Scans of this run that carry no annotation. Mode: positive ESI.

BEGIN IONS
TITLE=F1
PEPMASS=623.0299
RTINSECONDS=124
321.903 8
351.964 8
358.803 9
383.142 9
393.974 8
415.075 14
415.981 12
417.911 10
476.971 10
477.999 10
495.848 13
509.094 8
520.237 9
525.938 11
537.083 14
541.002 37
558.021 9
571.921 10
586.253 9
600.873 9
601.356 9
623.027 100
END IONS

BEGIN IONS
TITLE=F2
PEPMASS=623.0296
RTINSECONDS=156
125.993 51
135.006 28
259.043 25
270.975 35
342.045 41
367.192 28
385.070 33
393.999 41
394.895 25
426.837 38
431.077 31
469.904 43
475.978 28
477.987 74
480.058 43
526.969 40
540.010 100
540.077 40
542.028 32
558.009 69
558.040 28
563.931 32
END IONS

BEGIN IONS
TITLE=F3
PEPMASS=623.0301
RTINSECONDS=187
103.002 23
112.894 24
301.143 32
328.045 23
346.234 29
371.980 22
377.046 31
407.990 27
414.962 33
426.911 24
435.044 24
435.969 22
448.901 32
454.952 23
466.901 30
477.997 42
540.007 73
541.006 26
558.019 24
621.126 25
621.191 24
623.028 100
END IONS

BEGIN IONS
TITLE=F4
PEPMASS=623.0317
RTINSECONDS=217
157.095 30
181.050 28
255.057 38
281.175 52
325.964 29
331.225 40
334.994 33
336.859 37
343.042 34
343.142 44
387.051 38
413.263 34
413.995 30
427.943 29
433.007 32
478.979 39
502.947 38
540.011 75
580.531 34
580.603 42
585.018 29
623.032 100
END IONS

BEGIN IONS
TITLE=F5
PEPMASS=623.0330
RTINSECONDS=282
139.041 43
227.121 46
240.080 33
270.003 38
317.004 29
325.175 43
331.945 31
334.928 32
342.943 39
353.978 29
416.989 41
420.173 32
433.975 36
442.874 31
454.868 29
463.035 29
479.567 34
502.603 31
540.008 89
540.992 35
598.012 45
623.042 100
END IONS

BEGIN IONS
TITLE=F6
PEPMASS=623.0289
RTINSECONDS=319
118.091 28
211.132 31
273.059 34
305.040 39
315.152 28
333.965 32
337.170 37
340.052 35
381.304 30
393.964 29
399.165 34
411.233 29
412.060 39
463.035 41
477.991 35
492.957 29
496.712 35
503.080 36
540.000 100
543.330 30
547.475 43
623.036 96
END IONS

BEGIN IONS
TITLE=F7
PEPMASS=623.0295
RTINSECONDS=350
108.089 28
158.912 31
164.916 28
180.105 34
195.115 40
224.868 30
259.079 29
299.969 31
336.936 31
344.971 30
347.004 30
350.792 33
422.908 31
451.944 28
454.970 38
475.989 39
478.002 33
503.977 33
540.004 61
558.021 44
605.117 37
623.026 100
END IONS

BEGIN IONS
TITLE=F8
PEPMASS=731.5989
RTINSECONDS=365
104.105 8
118.084 10
124.012 7
124.999 7
126.057 8
157.976 9
184.073 100
185.075 15
282.133 7
314.887 11
333.050 8
374.934 9
410.826 11
421.286 7
438.796 7
458.823 7
474.985 8
484.927 7
514.784 7
589.594 7
591.545 7
636.804 8
END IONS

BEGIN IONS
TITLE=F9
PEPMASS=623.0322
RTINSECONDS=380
165.092 33
179.100 37
203.139 41
209.115 29
241.076 32
250.915 28
293.221 40
339.154 46
352.670 34
387.000 32
390.080 29
397.193 30
419.184 41
433.235 36
466.047 29
476.000 54
477.987 53
540.013 55
558.012 30
617.506 32
621.355 34
623.032 100
END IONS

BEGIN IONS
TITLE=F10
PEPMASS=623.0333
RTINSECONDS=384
160.991 28
173.079 24
178.046 25
187.080 28
253.140 31
257.951 24
287.167 41
291.193 24
327.196 26
337.867 24
339.166 24
371.969 25
442.946 31
467.125 33
478.024 27
515.010 26
540.004 100
541.002 26
558.009 41
609.721 25
621.117 25
623.035 52
END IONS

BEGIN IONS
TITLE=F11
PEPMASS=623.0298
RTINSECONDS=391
145.110 21
148.032 25
161.117 21
230.069 21
247.933 24
256.952 28
311.202 21
337.264 25
343.185 26
358.961 23
359.240 23
365.134 24
366.316 21
382.998 23
387.880 25
416.960 22
424.954 22
448.232 23
455.970 24
558.034 24
613.525 24
623.025 100
END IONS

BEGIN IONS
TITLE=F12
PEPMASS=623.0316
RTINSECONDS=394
146.996 38
169.010 33
262.031 36
280.093 38
281.239 33
319.216 47
327.369 33
334.241 38
361.247 35
363.245 34
363.942 38
392.801 36
445.022 35
476.004 35
529.765 42
539.998 98
540.068 35
550.684 35
558.044 43
612.890 38
621.077 42
623.031 100
END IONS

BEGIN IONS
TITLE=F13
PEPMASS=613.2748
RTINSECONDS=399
164.927 11
165.095 10
184.077 12
207.964 15
244.107 10
258.257 14
261.028 12
291.013 11
296.909 12
301.142 32
303.144 10
307.221 10
317.273 15
335.125 100
335.219 17
336.129 25
336.167 16
341.160 11
354.797 11
370.992 10
407.084 10
555.050 11
END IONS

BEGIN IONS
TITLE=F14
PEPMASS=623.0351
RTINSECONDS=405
123.078 44
146.074 38
164.924 44
246.907 51
268.922 44
280.030 50
301.136 41
304.943 39
311.061 49
313.207 39
351.044 39
353.951 36
354.033 37
370.926 55
392.746 46
393.964 38
429.070 41
463.292 43
478.986 38
490.991 38
595.317 41
623.029 100
END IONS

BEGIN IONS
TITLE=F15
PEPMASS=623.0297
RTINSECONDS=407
184.069 69
262.906 58
301.139 52
312.268 56
323.142 58
333.239 52
337.154 54
343.222 52
357.212 61
360.994 54
363.290 59
390.778 73
436.978 54
445.479 61
468.001 57
476.000 53
494.556 66
521.076 63
540.009 70
540.997 100
558.111 61
623.022 80
END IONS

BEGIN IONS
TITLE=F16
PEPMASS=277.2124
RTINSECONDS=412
64.933 6
102.978 11
121.028 24
129.072 13
131.033 8
138.076 6
145.103 13
149.023 100
150.026 8
155.083 10
164.918 11
174.971 11
196.928 15
201.056 3
202.041 8
206.975 7
207.141 9
249.154 15
250.191 13
262.008 7
265.096 8
275.105 8
END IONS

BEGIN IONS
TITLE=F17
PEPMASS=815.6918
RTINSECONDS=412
124.995 8
125.068 7
133.883 9
142.904 8
184.073 100
185.076 15
186.076 7
204.086 7
206.978 9
208.001 11
222.890 9
245.061 15
249.023 7
337.289 7
339.285 8
345.243 8
366.201 7
391.124 7
526.889 7
631.574 8
673.638 7
761.607 7
END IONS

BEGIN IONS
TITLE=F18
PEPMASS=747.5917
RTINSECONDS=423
127.017 6
128.126 7
129.054 7
133.087 7
143.085 6
151.144 8
168.061 6
177.112 7
183.907 6
184.073 100
184.111 19
185.077 8
267.192 6
361.286 7
389.056 6
461.288 6
472.191 6
603.534 20
604.538 20
605.558 6
606.558 7
707.523 8
END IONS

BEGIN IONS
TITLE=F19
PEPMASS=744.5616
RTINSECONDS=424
120.966 6
123.116 6
125.002 7
133.085 6
137.144 8
138.053 6
168.061 6
183.880 6
184.073 100
185.076 11
218.073 6
230.136 6
253.042 6
356.980 5
392.337 6
490.269 6
504.187 8
509.185 6
603.529 19
604.541 10
605.543 22
606.549 8
END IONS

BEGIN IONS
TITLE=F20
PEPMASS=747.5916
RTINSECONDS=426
129.050 6
160.955 5
162.888 6
168.063 6
183.942 6
184.042 7
184.072 100
185.074 8
248.293 6
250.267 5
282.283 5
291.209 7
291.260 6
327.969 5
339.288 6
346.319 5
350.147 5
371.233 6
603.530 17
605.546 10
606.548 10
708.326 6
END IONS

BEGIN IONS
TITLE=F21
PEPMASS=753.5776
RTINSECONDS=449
138.055 12
146.982 21
164.016 12
164.932 11
174.139 12
184.075 100
186.076 13
204.081 19
235.233 13
247.257 12
337.202 12
337.275 11
358.310 11
361.275 18
364.292 12
365.301 14
389.308 29
390.307 21
489.332 12
496.765 11
571.467 12
712.379 12
END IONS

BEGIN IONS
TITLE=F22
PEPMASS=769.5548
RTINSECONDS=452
88.976 8
120.963 10
149.022 10
164.042 11
184.073 100
185.073 13
186.084 8
265.264 9
301.167 8
310.311 14
325.845 8
361.258 8
421.229 8
516.205 9
580.528 8
580.698 9
594.086 8
627.538 24
628.524 9
631.568 13
710.586 8
766.519 8
END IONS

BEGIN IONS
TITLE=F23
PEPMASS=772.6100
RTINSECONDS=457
121.064 5
125.000 5
135.108 8
138.056 6
184.073 100
185.072 10
195.001 10
227.235 5
255.232 5
342.178 6
349.947 5
370.334 5
372.763 5
449.989 6
554.199 6
573.498 6
591.450 5
605.527 5
627.517 6
628.530 8
631.577 6
632.558 8
END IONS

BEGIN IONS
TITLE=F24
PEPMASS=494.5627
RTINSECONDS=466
125.079 4
140.069 5
140.142 5
166.916 4
200.968 4
222.148 4
242.287 6
247.016 6
263.183 4
270.270 4
270.312 4
270.973 5
279.089 5
279.192 7
282.303 4
348.245 5
357.092 4
421.367 4
434.057 4
442.016 4
491.272 4
494.564 100
END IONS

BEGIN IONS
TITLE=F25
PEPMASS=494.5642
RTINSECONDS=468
141.165 4
167.093 4
175.032 5
214.079 6
215.142 4
220.106 5
239.197 5
254.286 5
270.313 6
283.978 5
284.850 4
286.308 4
301.198 6
320.944 5
326.240 5
331.242 5
370.352 6
379.288 4
397.249 5
419.285 8
465.253 5
494.562 100
END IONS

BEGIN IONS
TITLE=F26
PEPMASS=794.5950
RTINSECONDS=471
86.013 12
146.982 11
164.009 26
184.072 100
185.079 10
185.098 15
252.167 11
255.076 10
389.844 11
407.292 9
418.325 9
430.273 9
479.453 10
547.856 9
603.528 11
604.558 12
605.548 12
606.557 15
607.557 9
651.520 10
736.562 9
771.586 9
END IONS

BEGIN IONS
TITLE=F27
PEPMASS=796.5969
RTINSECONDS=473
109.107 17
162.949 9
164.014 9
184.071 100
185.074 10
198.863 8
208.000 8
257.172 11
292.234 9
377.312 8
383.317 8
422.911 8
445.361 8
483.859 8
535.048 10
537.534 11
608.555 8
615.506 13
653.556 11
654.542 14
697.490 8
754.525 13
END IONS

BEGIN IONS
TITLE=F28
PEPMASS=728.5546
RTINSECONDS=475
133.086 8
149.134 3
163.152 3
167.909 4
177.055 3
177.109 8
183.086 3
184.072 100
261.230 4
309.294 3
337.270 10
338.279 4
339.287 17
340.291 3
341.289 3
354.416 3
392.290 5
466.314 3
479.141 3
589.550 4
591.526 4
591.566 3
END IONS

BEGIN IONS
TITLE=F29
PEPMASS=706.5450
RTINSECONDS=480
61.960 9
133.085 7
161.855 9
184.075 100
184.106 11
185.079 19
191.101 11
229.067 9
267.299 6
289.313 9
340.298 7
349.248 6
359.222 7
362.163 7
399.209 9
406.242 9
420.904 9
463.297 7
495.587 9
564.538 12
565.550 12
643.993 8
END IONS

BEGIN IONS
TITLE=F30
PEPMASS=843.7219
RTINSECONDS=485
138.053 9
177.100 8
184.072 100
184.131 8
204.086 8
227.229 8
259.162 8
263.200 9
283.012 8
309.186 7
321.233 8
363.276 9
542.742 8
579.533 9
645.674 8
655.556 8
657.563 7
661.605 8
781.558 7
783.561 8
784.584 13
791.542 7
END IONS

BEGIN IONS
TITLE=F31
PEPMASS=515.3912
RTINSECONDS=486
131.090 10
167.139 6
175.095 5
187.151 7
188.035 5
195.156 10
232.118 7
233.225 5
244.241 8
257.954 5
267.061 5
298.308 4
311.254 7
313.200 6
412.266 4
415.359 7
453.030 4
477.801 5
509.041 5
512.549 4
513.337 5
515.389 100
END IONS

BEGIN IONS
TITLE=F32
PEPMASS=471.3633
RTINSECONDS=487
111.081 9
112.084 8
133.101 12
159.122 8
167.080 10
171.061 14
177.158 9
180.983 9
184.069 13
193.087 12
202.035 8
232.958 12
243.124 11
244.061 11
257.112 8
269.229 12
284.120 11
288.165 12
299.122 9
321.073 13
351.264 11
471.367 100
END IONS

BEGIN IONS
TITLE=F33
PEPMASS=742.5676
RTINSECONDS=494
103.040 6
164.008 7
184.073 100
185.071 9
187.077 5
267.259 5
268.264 5
308.293 7
310.273 6
337.264 6
339.293 8
391.277 5
577.524 6
594.454 5
603.531 42
604.535 17
604.611 6
605.551 18
606.544 8
683.500 7
699.486 7
742.574 6
END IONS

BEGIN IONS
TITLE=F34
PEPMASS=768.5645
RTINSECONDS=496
120.968 7
133.087 7
146.979 12
149.130 6
164.010 12
175.151 6
184.073 100
185.074 11
191.049 6
191.131 6
342.318 6
445.337 7
494.558 11
580.527 6
627.528 9
628.523 7
629.549 7
630.580 7
631.560 8
648.577 5
725.531 7
766.534 6
END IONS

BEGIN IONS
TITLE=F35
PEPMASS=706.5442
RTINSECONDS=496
95.087 10
122.101 9
132.030 11
149.134 10
183.967 10
184.073 100
247.239 12
289.290 10
307.179 9
309.308 9
312.262 11
313.267 11
323.135 9
341.300 13
345.698 14
364.269 9
365.275 13
406.258 11
510.558 10
565.553 10
566.561 16
606.555 13
END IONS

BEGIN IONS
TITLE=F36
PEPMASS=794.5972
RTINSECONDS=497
83.891 9
162.953 8
164.005 11
183.210 9
184.072 100
185.076 29
186.078 8
315.184 8
339.301 11
352.279 15
393.250 9
494.366 9
494.560 9
495.576 9
606.558 24
653.527 8
656.579 9
712.284 8
751.543 8
782.543 9
782.582 8
794.598 8
END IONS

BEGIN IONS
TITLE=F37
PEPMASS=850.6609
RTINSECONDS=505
90.063 8
125.004 6
162.057 7
184.014 6
184.072 100
184.105 7
185.076 17
186.076 6
204.081 20
284.018 7
366.147 12
438.329 6
456.300 5
495.570 6
500.300 6
523.455 6
569.219 6
590.451 5
598.530 6
782.556 9
789.599 5
850.666 10
END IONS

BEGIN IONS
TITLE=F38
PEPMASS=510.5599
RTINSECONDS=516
109.060 16
133.080 11
143.104 11
213.048 13
225.118 12
240.277 14
254.284 18
258.278 24
268.297 13
282.314 23
283.317 13
284.230 13
286.307 21
314.140 13
345.314 11
381.246 15
445.886 15
487.087 11
493.544 16
508.313 12
508.581 56
510.556 100
END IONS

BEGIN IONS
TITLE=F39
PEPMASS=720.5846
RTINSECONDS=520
45.924 4
84.897 4
94.066 4
126.001 4
133.954 3
148.843 3
158.110 5
184.039 7
184.072 100
185.076 15
185.113 3
239.070 4
265.253 6
293.295 4
339.313 4
577.518 31
578.517 7
579.236 4
579.534 11
580.534 6
581.537 4
605.542 7
END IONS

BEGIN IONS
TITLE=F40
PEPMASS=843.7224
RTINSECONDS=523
142.904 9
160.809 12
184.072 100
184.114 11
185.074 14
204.088 24
204.109 10
205.087 9
361.302 10
363.289 14
368.168 9
495.578 11
563.535 10
566.568 9
567.880 10
579.546 9
601.512 9
722.500 9
758.578 9
782.563 23
783.567 16
784.576 10
END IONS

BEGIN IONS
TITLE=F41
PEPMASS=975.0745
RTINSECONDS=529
145.108 12
184.077 8
186.075 10
264.265 7
324.250 8
330.978 8
398.058 12
441.302 10
494.242 8
494.568 100
495.564 39
496.571 10
514.689 8
630.614 7
634.684 10
661.615 7
718.471 7
782.551 7
790.518 9
839.675 8
840.505 9
970.612 9
END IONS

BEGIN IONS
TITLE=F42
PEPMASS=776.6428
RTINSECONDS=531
110.858 5
124.015 4
129.052 5
143.084 4
146.978 11
184.072 100
185.075 13
186.048 4
204.080 4
266.217 4
296.094 4
305.172 5
341.299 4
437.265 4
480.504 5
495.571 8
524.312 4
575.498 5
597.486 8
633.582 7
634.571 5
776.646 9
END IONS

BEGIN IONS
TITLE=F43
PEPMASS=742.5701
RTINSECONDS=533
109.099 6
133.105 6
146.982 12
159.130 5
161.114 5
164.009 8
184.072 100
185.071 5
267.265 7
306.274 9
339.285 5
341.296 7
356.019 5
417.340 5
447.319 5
559.503 6
603.536 38
604.540 25
605.549 30
683.489 5
684.506 6
742.569 8
END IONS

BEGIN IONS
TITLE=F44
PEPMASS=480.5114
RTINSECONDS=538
99.080 2
111.116 2
123.946 2
133.978 2
164.911 2
213.118 3
215.258 3
228.227 3
229.236 2
242.284 2
254.281 4
256.263 9
257.261 3
258.288 2
313.263 2
338.378 2
340.355 2
347.281 2
423.708 2
425.232 3
464.526 3
480.512 100
END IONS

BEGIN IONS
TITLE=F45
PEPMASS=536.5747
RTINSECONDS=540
127.144 14
135.006 8
144.111 9
181.047 10
198.993 7
245.223 9
254.283 7
264.272 8
282.240 9
282.270 6
282.313 9
284.290 8
284.337 10
286.338 9
413.307 9
462.283 7
470.482 7
471.849 9
480.521 10
490.352 7
520.491 8
536.577 100
END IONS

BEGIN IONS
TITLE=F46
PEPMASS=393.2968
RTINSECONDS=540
111.118 9
113.071 6
121.030 9
130.156 8
131.083 9
146.127 6
149.023 100
150.026 39
150.958 9
151.026 8
158.098 10
161.072 5
163.106 8
165.092 8
167.036 7
173.149 7
185.073 6
203.040 8
264.262 8
271.108 7
319.159 7
347.300 6
END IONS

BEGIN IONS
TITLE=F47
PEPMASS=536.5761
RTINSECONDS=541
162.110 5
178.163 5
216.041 4
254.277 5
255.104 7
273.170 5
282.313 7
284.291 6
310.340 5
344.299 6
377.147 5
391.192 4
426.866 8
457.390 5
475.666 5
480.499 13
489.350 6
492.344 4
504.450 8
517.186 5
534.377 6
536.575 100
END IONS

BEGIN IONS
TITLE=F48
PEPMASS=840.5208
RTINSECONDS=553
146.981 11
162.959 12
184.072 100
208.996 9
271.091 14
307.192 9
361.267 15
362.308 12
363.252 9
371.247 9
388.306 9
431.167 11
458.307 9
480.511 9
494.570 15
502.506 10
541.157 9
697.495 10
780.541 13
781.548 10
782.568 11
785.589 10
END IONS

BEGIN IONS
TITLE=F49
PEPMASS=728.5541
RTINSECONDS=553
114.096 5
125.134 6
155.140 5
184.072 100
243.219 5
249.187 5
250.159 5
253.300 5
263.225 7
281.845 7
295.324 5
337.268 25
338.270 7
339.288 19
340.288 6
392.294 12
480.515 5
494.564 7
507.982 6
565.564 6
589.559 5
634.593 5
END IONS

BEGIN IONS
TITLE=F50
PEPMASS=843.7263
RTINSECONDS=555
135.004 9
146.984 9
162.994 10
183.231 11
184.073 100
185.080 9
324.902 10
361.305 13
363.292 11
366.252 14
444.251 11
480.517 16
494.561 21
495.566 11
496.561 10
579.529 10
580.535 10
661.600 11
723.494 10
750.039 11
783.559 10
784.570 11
END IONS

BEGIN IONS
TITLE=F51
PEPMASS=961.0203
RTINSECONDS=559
130.102 14
204.084 10
265.155 8
327.182 10
410.859 9
437.266 9
449.407 8
462.211 9
476.399 12
480.514 100
481.513 40
481.650 9
482.521 36
482.977 11
484.534 8
494.562 10
497.368 10
579.540 9
734.584 10
768.564 8
781.558 9
958.754 10
END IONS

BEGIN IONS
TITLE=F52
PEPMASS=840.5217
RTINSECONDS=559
166.039 9
184.071 100
185.078 23
205.103 9
307.176 8
339.288 17
340.287 9
359.165 9
361.293 11
361.339 10
363.253 16
365.131 10
389.350 8
412.157 8
461.361 11
494.604 11
753.605 8
765.789 10
780.584 16
781.537 16
782.565 10
783.595 12
END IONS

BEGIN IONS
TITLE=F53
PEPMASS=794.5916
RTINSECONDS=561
104.110 6
164.006 6
184.071 100
185.073 7
186.076 6
213.164 6
261.102 12
267.266 6
315.191 8
471.112 6
494.563 15
496.565 10
605.558 12
606.556 13
607.549 11
653.545 10
654.563 6
655.572 8
735.537 8
791.614 7
792.550 7
794.596 12
END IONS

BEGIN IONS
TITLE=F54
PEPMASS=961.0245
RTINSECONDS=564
97.097 7
175.006 6
184.073 13
349.143 10
407.255 7
427.350 9
428.876 6
433.325 7
435.421 7
479.331 8
480.513 100
480.589 13
481.281 7
481.517 62
482.468 6
482.528 32
483.529 6
494.562 12
495.563 7
538.581 6
562.237 8
761.525 6
END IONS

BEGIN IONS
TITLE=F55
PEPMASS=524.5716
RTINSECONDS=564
165.128 11
181.020 13
185.130 11
254.279 21
267.210 17
268.294 16
282.311 19
310.346 12
363.286 14
385.269 14
385.382 13
464.524 11
468.302 11
480.512 100
481.513 55
483.352 11
510.395 11
514.477 17
521.580 17
521.707 14
522.592 18
524.578 27
END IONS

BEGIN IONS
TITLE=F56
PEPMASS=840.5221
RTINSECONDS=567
102.853 12
146.984 11
184.072 100
185.080 18
207.992 12
238.261 11
286.302 12
289.259 11
338.291 11
361.274 12
364.288 12
459.379 11
552.515 11
605.557 11
721.481 13
780.552 14
781.550 15
782.565 27
783.558 11
784.592 13
838.677 12
840.515 17
END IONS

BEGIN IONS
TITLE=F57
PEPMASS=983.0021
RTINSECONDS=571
338.283 9
442.311 9
445.360 7
480.516 9
494.559 7
499.328 7
501.441 9
502.494 100
503.404 14
503.500 43
503.587 8
504.488 13
505.384 11
506.496 7
506.565 9
508.580 10
510.548 8
603.620 8
642.555 7
783.580 10
785.607 13
790.540 10
END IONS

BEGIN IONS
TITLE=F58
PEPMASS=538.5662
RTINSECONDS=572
123.086 4
198.222 4
254.289 4
255.284 4
268.303 6
282.309 7
283.311 4
284.288 10
285.296 4
291.229 4
291.945 4
301.139 4
328.231 4
344.176 4
359.337 4
448.327 4
451.211 4
468.469 4
480.511 12
527.483 4
536.573 100
536.657 5
END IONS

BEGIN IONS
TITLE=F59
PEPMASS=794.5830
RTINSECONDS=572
184.072 100
186.076 12
257.101 11
316.228 12
321.278 14
443.286 13
480.510 15
481.502 12
494.562 17
495.577 27
537.572 13
551.476 13
605.546 15
606.552 32
606.662 11
652.082 11
653.548 16
654.550 16
734.560 13
736.543 12
737.517 12
743.540 12
END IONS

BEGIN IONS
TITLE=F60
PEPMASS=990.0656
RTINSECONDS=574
111.116 6
148.104 5
177.094 7
261.034 5
390.240 8
433.300 6
494.561 8
495.564 7
506.566 6
508.580 36
509.575 14
509.740 7
510.559 100
510.653 6
510.907 7
511.342 5
511.564 52
512.565 14
512.616 6
514.170 7
757.561 5
911.134 7
END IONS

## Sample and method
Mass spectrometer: maXis
Run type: blank
Dataset: WinCF pH Experiments
